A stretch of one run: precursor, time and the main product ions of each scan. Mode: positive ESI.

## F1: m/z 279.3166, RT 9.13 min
149.139 <80>
191.080 <4>
201.086 <12>
205.110 <23>
219.113 <100>
261.213 <17>

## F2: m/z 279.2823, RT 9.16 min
137.023 <4>
149.146 <100>
165.187 <16>
187.230 <5>
191.242 <6>
201.148 <8>
205.110 <47>
219.144 <61>
236.117 <5>
261.238 <13>

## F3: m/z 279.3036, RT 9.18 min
149.086 <79>
165.179 <7>
201.142 <4>
204.812 <5>
205.119 <48>
208.210 <5>
219.168 <100>
243.172 <11>
261.172 <15>
262.273 <5>

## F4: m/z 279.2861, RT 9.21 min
149.160 <60>
167.132 <14>
201.177 <10>
205.138 <35>
219.141 <100>

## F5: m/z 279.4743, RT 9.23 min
149.134 <91>
181.023 <4>
201.158 <21>
205.191 <54>
219.139 <100>
223.068 <5>
261.257 <9>

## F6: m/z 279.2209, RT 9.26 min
149.095 <57>
199.211 <4>
201.156 <12>
205.162 <38>
219.142 <100>

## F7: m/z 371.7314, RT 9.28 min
122.847 <5>
147.172 <100>
179.180 <4>
237.211 <10>
240.242 <5>
240.833 <11>
241.242 <36>
245.148 <6>
259.269 <62>
270.211 <6>
327.161 <6>
353.303 <5>

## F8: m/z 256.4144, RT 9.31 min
210.167 <10>
214.211 <6>
237.265 <11>
238.250 <100>
239.189 <26>

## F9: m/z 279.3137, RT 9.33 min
149.125 <89>
167.073 <7>
191.023 <7>
197.148 <8>
205.138 <47>
219.118 <100>
223.055 <10>
261.054 <17>

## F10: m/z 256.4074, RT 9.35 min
150.865 <10>
151.175 <31>
238.236 <100>
239.133 <16>

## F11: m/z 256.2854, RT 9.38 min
88.107 <26>
117.116 <5>
151.193 <39>
189.210 <8>
210.198 <46>
238.285 <100>
239.145 <23>

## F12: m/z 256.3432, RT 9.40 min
150.853 <5>
220.179 <5>
238.209 <100>
239.177 <15>

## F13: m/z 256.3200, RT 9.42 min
151.170 <42>
210.260 <17>
238.213 <100>
238.992 <17>

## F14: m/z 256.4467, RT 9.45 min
150.917 <9>
210.265 <17>
220.211 <9>
238.223 <100>
239.281 <21>

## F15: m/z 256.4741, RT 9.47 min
151.191 <20>
151.848 <12>
210.211 <70>
238.214 <100>

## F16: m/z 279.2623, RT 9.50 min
149.114 <99>
187.211 <7>
197.086 <7>
201.109 <28>
205.114 <35>
215.188 <9>
219.110 <100>
233.117 <6>
243.290 <8>
261.231 <6>

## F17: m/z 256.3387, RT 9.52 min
150.148 <13>
150.905 <10>
171.086 <4>
210.148 <18>
219.242 <4>
238.255 <100>
239.230 <19>
249.179 <5>

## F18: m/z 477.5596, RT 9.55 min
173.194 <14>
175.170 <7>
187.190 <17>
189.218 <4>
221.269 <8>
231.086 <9>
243.241 <20>
261.312 <34>
279.271 <56>
297.348 <54>
315.309 <100>
316.229 <7>
369.336 <8>
428.150 <6>
445.220 <7>
457.930 <5>
459.310 <16>

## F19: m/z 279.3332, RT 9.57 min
149.141 <100>
173.211 <5>
175.211 <6>
199.180 <10>
201.108 <5>
205.087 <32>
205.246 <6>
219.120 <62>
223.273 <5>
243.292 <9>
261.227 <18>

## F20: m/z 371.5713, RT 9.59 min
135.086 <5>
147.152 <100>
184.148 <5>
239.180 <5>
241.216 <28>
259.301 <47>
265.180 <7>
287.336 <8>
307.287 <10>
321.149 <5>
335.299 <8>
353.255 <21>
355.157 <21>

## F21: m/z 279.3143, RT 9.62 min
149.113 <100>
201.125 <9>
205.118 <42>
219.142 <75>
257.179 <4>

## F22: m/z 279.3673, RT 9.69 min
149.112 <100>
201.126 <16>
205.188 <50>
219.151 <81>
261.150 <10>

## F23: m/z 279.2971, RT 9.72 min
131.055 <5>
149.126 <100>
191.139 <4>
201.207 <24>
205.127 <53>
219.125 <88>
232.086 <4>

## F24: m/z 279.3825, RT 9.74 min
149.132 <100>
177.148 <6>
201.158 <13>
205.091 <53>
205.206 <5>
219.149 <70>

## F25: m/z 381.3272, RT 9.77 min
166.211 <9>
179.180 <8>
187.177 <17>
191.242 <6>
197.187 <27>
199.159 <15>
201.213 <48>
205.130 <9>
215.186 <30>
217.130 <41>
225.135 <44>
229.273 <6>
233.173 <18>
243.137 <100>
247.086 <5>
247.309 <9>
261.123 <95>
261.315 <25>
275.186 <50>
293.283 <9>
301.192 <19>
305.211 <6>
319.089 <8>
323.224 <17>
337.242 <7>
345.336 <11>
349.180 <7>
363.321 <21>

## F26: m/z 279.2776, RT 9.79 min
149.124 <74>
201.172 <8>
205.096 <25>
219.136 <100>
261.272 <5>

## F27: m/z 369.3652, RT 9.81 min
157.179 <8>
171.186 <22>
173.152 <8>
175.227 <15>
181.168 <11>
185.126 <6>
187.148 <5>
189.119 <7>
191.132 <10>
199.197 <55>
201.197 <19>
203.173 <24>
217.202 <47>
219.195 <12>
221.233 <9>
227.184 <46>
235.217 <7>
245.231 <73>
263.192 <100>
281.211 <87>
333.347 <4>

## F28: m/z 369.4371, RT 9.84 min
147.196 <11>
163.098 <7>
173.183 <9>
175.160 <9>
181.201 <8>
185.158 <8>
189.204 <8>
191.170 <7>
199.146 <19>
201.241 <19>
203.129 <11>
207.242 <6>
217.202 <45>
219.209 <9>
227.185 <27>
235.167 <18>
245.183 <74>
263.219 <100>
281.188 <91>

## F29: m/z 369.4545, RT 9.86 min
157.176 <11>
165.180 <5>
171.168 <8>
175.195 <8>
181.152 <9>
187.112 <4>
189.205 <13>
193.145 <6>
199.194 <27>
201.203 <20>
203.177 <20>
217.229 <39>
219.108 <6>
227.176 <28>
235.200 <8>
245.187 <82>
263.202 <100>
281.221 <87>
351.205 <5>

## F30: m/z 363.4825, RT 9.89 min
121.161 <14>
159.173 <8>
181.149 <11>
195.141 <12>
197.243 <11>
201.232 <9>
209.207 <12>
211.155 <9>
225.254 <11>
229.272 <8>
239.210 <21>
241.238 <14>
249.256 <50>
251.259 <18>
253.198 <10>
263.280 <29>
265.215 <8>
267.205 <24>
269.286 <24>
273.236 <22>
279.232 <16>
281.247 <41>
283.224 <13>
291.247 <38>
297.272 <35>
309.240 <80>
327.243 <100>
345.240 <28>

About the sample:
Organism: Chlosyne lacinia
Preparation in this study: Freeze-dried samples extracted with MeOH:H2O 7:3 with hydrocortisone internal standard; C18 column, water/acetonitrile with 0.1% formic acid gradient; Bruker amaZon SL ion trap, positive mode.
Extract: methanol:water 7:3
Material: feces
Method: positive mode, ion trap
Dataset: C.lacinia e T. diversifolia
